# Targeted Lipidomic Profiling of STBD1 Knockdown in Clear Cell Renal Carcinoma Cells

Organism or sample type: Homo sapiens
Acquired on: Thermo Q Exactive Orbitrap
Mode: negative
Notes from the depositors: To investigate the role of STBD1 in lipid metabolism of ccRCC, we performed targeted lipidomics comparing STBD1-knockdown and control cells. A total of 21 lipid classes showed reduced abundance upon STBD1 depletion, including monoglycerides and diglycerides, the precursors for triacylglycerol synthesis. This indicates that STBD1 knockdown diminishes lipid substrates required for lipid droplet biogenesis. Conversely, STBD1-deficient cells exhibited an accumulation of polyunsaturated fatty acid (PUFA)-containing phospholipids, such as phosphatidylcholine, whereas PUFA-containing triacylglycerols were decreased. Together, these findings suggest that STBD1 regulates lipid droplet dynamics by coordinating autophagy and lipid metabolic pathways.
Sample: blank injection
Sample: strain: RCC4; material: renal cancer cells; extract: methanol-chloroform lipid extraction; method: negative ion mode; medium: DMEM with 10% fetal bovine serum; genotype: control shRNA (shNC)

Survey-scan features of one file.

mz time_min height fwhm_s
383.865 16.19 1.1e4 27
783.441 16.19 9.7e3 23
1418.011 16.22 1.3e4 10
657.889 16.22 9.8e3 13
216.879 16.25 1.2e4 69
702.516 16.25 1.1e4 53
322.914 16.25 1.0e4 30
315.182 16.25 1.0e4 23
256.955 16.27 5.0e4 32
317.951 16.27 4.2e4 8
311.223 16.27 3.9e4 35
232.915 16.27 1.5e4 18
295.182 16.27 1.3e4 24
212.093 16.27 1.2e4 14
317.966 16.27 1.2e4 93
223.097 16.27 1.2e4 13
251.129 16.27 1.1e4 14
284.195 16.27 1.1e4 14
385.953 16.27 1.0e4 18
361.164 16.30 8.8e4 8
236.105 16.30 8.7e4 267
473.283 16.30 6.8e4 283
229.874 16.30 5.2e4 64
378.154 16.30 3.4e4 8
270.216 16.30 2.1e4 56
743.485 16.30 2.1e4 77
231.871 16.30 2.0e4 10
453.941 16.30 1.6e4 80
333.136 16.30 1.5e4 66
233.930 16.30 1.4e4 109
230.956 16.30 1.3e4 24
1565.962 16.30 1.2e4 43
322.904 16.30 1.2e4 6
254.926 16.30 1.1e4 10
225.077 16.30 1.1e4 16
285.171 16.30 1.0e4 16
275.114 16.30 1.0e4 11
360.858 16.30 1.0e4 29
294.951 16.32 3.4e4 10
306.938 16.32 2.0e4 70
267.197 16.32 1.9e4 74
358.861 16.32 1.5e4 171
210.077 16.32 1.4e4 101
375.910 16.32 1.3e4 43
390.881 16.32 1.3e4 18
1481.029 16.32 1.2e4 11
285.244 16.32 1.2e4 18
358.843 16.32 1.1e4 27
220.845 16.32 1.1e4 27
332.922 16.32 1.0e4 13
1432.027 16.35 5.6e4 11
842.788 16.35 1.2e4 51
507.814 16.35 1.1e4 19
646.857 16.38 8.0e4 297
1459.047 16.38 3.0e4 10
328.169 16.38 1.7e4 62
918.807 16.38 1.2e4 50
642.838 16.38 1.1e4 13
830.762 16.41 1.4e4 53
206.082 16.41 1.1e4 32
764.772 16.43 1.7e4 25
506.862 16.43 1.5e4 10
518.823 16.43 1.3e4 32
822.730 16.43 1.2e4 11
720.790 16.43 1.1e4 22
240.871 16.43 9.6e3 6
570.838 16.46 6.0e4 28
618.767 16.46 2.5e4 41
684.757 16.46 1.6e4 38
672.859 16.46 1.4e4 20
237.108 16.46 1.1e4 46
325.907 16.48 1.4e4 181
626.799 16.51 3.9e4 27
860.847 16.51 1.7e4 25
474.310 16.51 1.6e4 25
784.830 16.51 1.4e4 158
652.802 16.51 1.3e4 24
255.922 16.51 1.3e4 32
299.187 16.51 1.3e4 37
346.882 16.51 1.1e4 13
335.052 16.51 1.0e4 49
910.777 16.51 9.7e3 9
898.748 16.51 9.6e3 14
527.872 16.54 2.8e4 27
616.770 16.54 2.2e4 30
686.755 16.54 2.2e4 19
589.901 16.54 1.4e4 25
608.739 16.54 1.3e4 43
297.171 16.54 1.0e4 11
1460.058 16.56 2.3e4 13
449.856 16.56 1.9e4 54
504.848 16.56 1.3e4 168
519.840 16.56 1.3e4 46
307.923 16.56 1.1e4 22
285.244 16.56 1.1e4 11
630.813 16.56 1.0e4 19
302.900 16.56 9.8e3 19
381.280 16.59 4.5e4 275
493.853 16.59 1.6e4 32
414.805 16.59 1.3e4 30
329.234 16.59 1.3e4 22
307.852 16.59 9.7e3 11
275.880 16.62 2.3e4 14
461.882 16.62 1.5e4 127
426.831 16.62 1.2e4 48
396.891 16.62 1.1e4 9
375.910 16.62 1.1e4 17
322.914 16.62 1.0e4 9
568.841 16.64 7.8e4 171
381.868 16.64 1.7e4 59
393.894 16.64 1.5e4 93
496.833 16.64 1.3e4 33
305.849 16.64 1.1e4 9
217.144 16.64 1.0e4 45
500.853 16.67 9.2e4 87
502.850 16.67 6.0e4 56
628.796 16.67 4.2e4 27
579.873 16.67 2.1e4 13
673.876 16.67 1.4e4 24
624.865 16.67 1.3e4 20
412.808 16.67 1.2e4 40
232.932 16.67 1.2e4 13
340.941 16.67 1.1e4 27
741.862 16.67 1.0e4 24
704.815 16.69 4.4e4 32
653.818 16.69 1.5e4 82
216.879 16.69 1.2e4 24
620.764 16.69 1.0e4 24
674.485 16.69 9.7e3 19
540.751 16.72 1.9e4 37
472.763 16.72 1.6e4 16
575.802 16.72 1.3e4 6
676.726 16.72 1.1e4 22
496.103 16.72 1.1e4 8
265.851 16.75 3.0e4 155
877.663 16.75 2.8e4 24
675.497 16.77 1.0e5 119
221.154 16.77 7.0e4 262
367.264 16.77 6.3e4 238
344.136 16.77 2.9e4 44
250.982 16.77 2.7e4 14
362.167 16.77 2.0e4 16
493.242 16.77 1.8e4 54
633.487 16.77 1.6e4 64
385.953 16.77 1.4e4 34
317.161 16.77 1.1e4 19
209.082 16.77 1.1e4 48
216.132 16.77 9.9e3 6
210.077 16.77 9.7e3 14
271.228 16.80 9.1e4 293
242.943 16.80 8.2e4 9
308.916 16.80 8.1e4 110
242.176 16.80 7.4e4 16
221.024 16.80 5.7e4 13
377.273 16.80 5.6e4 9
264.030 16.80 5.4e4 16
338.198 16.80 4.9e4 13
371.901 16.80 4.7e4 27
240.929 16.80 4.4e4 134
468.897 16.80 3.3e4 13
701.513 16.80 2.8e4 51
385.939 16.80 2.6e4 21
648.470 16.80 2.5e4 36
400.909 16.80 2.5e4 14
230.049 16.80 2.4e4 11
267.848 16.80 2.0e4 65
322.914 16.80 2.0e4 6
402.885 16.80 1.9e4 14
228.160 16.80 1.9e4 16
359.208 16.80 1.8e4 30
833.795 16.80 1.6e4 19
277.145 16.80 1.5e4 152
254.926 16.80 1.4e4 21
250.145 16.80 1.4e4 19
405.268 16.80 1.3e4 46
285.244 16.80 1.3e4 21
200.940 16.80 1.3e4 8
210.949 16.80 1.2e4 27
289.932 16.80 1.2e4 9
396.891 16.80 1.2e4 16
212.092 16.80 1.2e4 9
295.155 16.80 1.2e4 16
661.519 16.80 1.0e4 29
219.845 16.82 1.0e5 195
221.842 16.82 7.6e4 177
203.060 16.82 3.3e4 9
255.196 16.82 2.9e4 14
332.922 16.82 1.9e4 14
225.149 16.82 1.9e4 112
309.171 16.82 1.5e4 60
325.203 16.82 1.4e4 62
202.116 16.82 1.3e4 20
275.114 16.82 1.3e4 46
239.092 16.82 1.3e4 81
267.160 16.82 1.2e4 78
206.082 16.82 1.2e4 38
272.096 16.82 1.1e4 9
237.113 16.82 9.9e3 13
232.915 16.85 1.6e4 65
921.712 16.85 1.4e4 16
443.302 16.85 1.4e4 33
237.108 16.85 1.4e4 114
283.155 16.85 1.1e4 14
294.179 16.88 9.1e4 281
323.910 16.88 4.6e4 219
239.129 16.88 2.1e4 130
375.878 16.88 1.4e4 16
343.249 16.88 1.2e4 48
390.881 16.88 1.2e4 46
225.077 16.88 1.1e4 19
359.877 16.88 1.0e4 19
797.604 16.88 1.0e4 19
257.103 16.90 1.2e4 13
307.923 16.90 1.1e4 14
275.150 16.90 1.0e4 21
646.857 16.93 8.2e4 80
850.819 16.93 2.3e4 13
716.842 16.93 1.6e4 31
652.802 16.93 1.3e4 78
804.577 16.93 1.1e4 33
436.860 16.93 1.1e4 38
918.806 16.93 1.0e4 24
782.832 16.96 3.2e4 35
663.847 16.96 2.2e4 32
375.910 16.96 1.3e4 134
561.841 16.96 1.1e4 15
706.813 16.99 3.2e4 69
772.803 16.99 2.8e4 53
840.790 16.99 2.4e4 24
672.859 16.99 1.3e4 29
714.844 17.01 5.0e4 75
762.774 17.01 2.5e4 38
774.800 17.01 1.9e4 77
579.872 17.01 1.6e4 45
511.885 17.01 1.5e4 83
718.855 17.01 1.4e4 29
299.187 17.01 1.3e4 37
662.831 17.01 1.3e4 91
842.788 17.01 1.2e4 43
1165.987 17.01 1.1e4 11
860.848 17.01 1.1e4 16
271.921 17.01 1.1e4 24
404.883 17.01 1.0e4 13
792.861 17.04 2.5e4 29
731.834 17.04 1.5e4 86
642.773 17.04 1.2e4 23
489.278 17.04 1.2e4 26
223.097 17.04 1.0e4 16
506.861 17.04 1.0e4 19
910.685 17.04 9.6e3 13
919.710 17.06 3.7e4 16
497.139 17.06 1.1e4 54
656.886 17.09 6.4e4 73
594.843 17.09 1.9e4 73
281.212 17.09 1.4e4 202
438.874 17.09 1.2e4 27
207.102 17.09 1.2e4 45
496.833 17.09 1.1e4 45
654.799 17.09 1.0e4 10
574.849 17.09 1.0e4 16
317.161 17.09 1.0e4 21
253.181 17.09 9.6e3 19
376.904 17.12 6.0e4 167
426.848 17.12 1.6e4 24
708.827 17.12 1.3e4 18
522.915 17.12 1.2e4 43
715.454 17.12 1.2e4 18
443.898 17.15 1.9e4 48
474.761 17.15 1.1e4 18
211.061 17.15 1.0e4 15
327.255 17.15 9.8e3 29
988.793 17.17 1.2e4 18
281.249 17.17 9.9e3 23
650.869 17.20 2.2e4 26
368.268 17.23 2.5e4 45
519.840 17.23 1.9e4 90
297.207 17.23 1.6e4 157
494.836 17.23 1.5e4 88
832.759 17.25 1.5e4 90
908.778 17.25 1.3e4 18
645.786 17.25 1.3e4 19
822.730 17.28 1.5e4 32
987.791 17.28 1.4e4 42
250.145 17.28 1.1e4 52
596.841 17.28 9.9e3 14
340.941 17.31 1.3e4 99
721.805 17.31 1.2e4 46
216.879 17.31 1.1e4 35
528.853 17.31 1.0e4 14
431.259 17.33 1.9e4 48
562.149 17.33 1.8e4 62
223.839 17.33 1.7e4 21
752.745 17.33 1.6e4 34
589.901 17.33 1.6e4 64
668.695 17.33 1.4e4 29
267.124 17.33 1.2e4 14
978.764 17.33 1.1e4 16
473.306 17.36 3.7e4 85
784.830 17.36 1.1e4 34
799.822 17.36 1.0e4 13
327.218 17.39 1.8e4 160
212.785 17.39 1.3e4 106
285.171 17.39 1.2e4 80
419.122 17.39 1.1e4 16
508.795 17.39 9.9e3 8
339.233 17.41 5.8e4 224
673.876 17.41 1.9e4 80
285.244 17.41 1.2e4 22
335.052 17.41 1.0e4 13
764.771 17.44 2.3e4 75
284.174 17.44 1.5e4 110
342.237 17.44 1.0e4 32
299.002 17.44 1.0e4 54
529.869 17.44 9.8e3 91
674.486 17.47 1.1e4 16
426.848 17.47 1.0e4 16
487.110 17.47 9.7e3 13
514.164 17.47 9.6e3 26
443.301 17.49 1.4e4 16
567.770 17.49 1.2e4 19
253.108 17.49 1.0e4 17
210.077 17.49 1.0e4 53
352.910 17.49 1.0e4 9
223.097 17.49 9.9e3 29
474.310 17.52 1.5e4 61
643.790 17.52 1.2e4 56
368.872 17.52 1.2e4 61
566.901 17.52 1.1e4 16
554.117 17.54 2.4e4 83
830.762 17.54 1.7e4 50
313.166 17.54 1.2e4 53
661.518 17.54 1.1e4 22
698.780 17.57 1.3e4 33
810.705 17.57 1.2e4 19
240.871 17.60 1.2e4 18
404.897 17.60 1.1e4 64
207.102 17.60 1.1e4 17
518.824 17.60 1.1e4 49
746.710 17.60 1.0e4 17
584.814 17.62 1.5e4 178
231.871 17.62 1.2e4 24
307.923 17.62 1.1e4 19
448.839 17.62 1.1e4 81
635.757 17.62 9.7e3 46
715.454 17.65 1.3e4 25
431.795 17.65 1.2e4 17
799.821 17.65 1.1e4 17
332.922 17.65 9.6e3 11
255.822 17.68 8.0e4 138
422.231 17.68 1.2e4 18
784.829 17.68 1.2e4 14
655.815 17.68 1.1e4 38
561.841 17.68 9.6e3 38
552.121 17.70 2.7e4 80
220.871 17.70 2.0e4 17
405.268 17.70 1.3e4 76
565.835 17.70 1.3e4 37
244.163 17.70 1.1e4 11
402.779 17.70 1.0e4 27
222.158 17.73 1.3e4 24
711.777 17.73 1.1e4 26
217.850 17.73 1.0e4 19
227.107 17.73 9.9e3 11
461.882 17.75 1.2e4 98
514.164 17.75 1.1e4 8
379.269 17.78 5.1e4 214
326.221 17.78 4.6e4 259
734.685 17.78 1.2e4 22
594.167 17.78 1.1e4 14
295.182 17.78 1.1e4 6
312.205 17.81 4.6e4 281
820.733 17.81 1.3e4 66
311.169 17.81 1.2e4 10
208.098 17.84 1.6e4 80
436.860 17.84 1.5e4 63
526.219 17.84 1.2e4 41
642.773 17.84 9.6e3 29
474.286 17.86 2.8e4 96
285.244 17.86 1.9e4 60
564.147 17.86 1.5e4 40
314.242 17.86 1.4e4 168
251.092 17.86 1.4e4 66
516.190 17.86 1.4e4 19
804.576 17.86 1.0e4 40
322.893 17.86 1.0e4 11
499.783 17.89 1.3e4 11
230.049 17.89 1.2e4 26
216.132 17.89 1.1e4 69
249.149 17.89 1.1e4 30
310.906 17.89 1.0e4 21
233.915 17.89 9.6e3 14
253.181 17.94 1.3e4 62
281.213 17.94 1.2e4 29
257.819 18.00 9.8e4 122
283.171 18.00 6.5e4 270
269.155 18.00 5.1e4 252
383.865 18.00 2.3e4 154
805.624 18.00 1.4e4 75
400.910 18.00 1.2e4 27
259.816 18.02 3.4e4 103
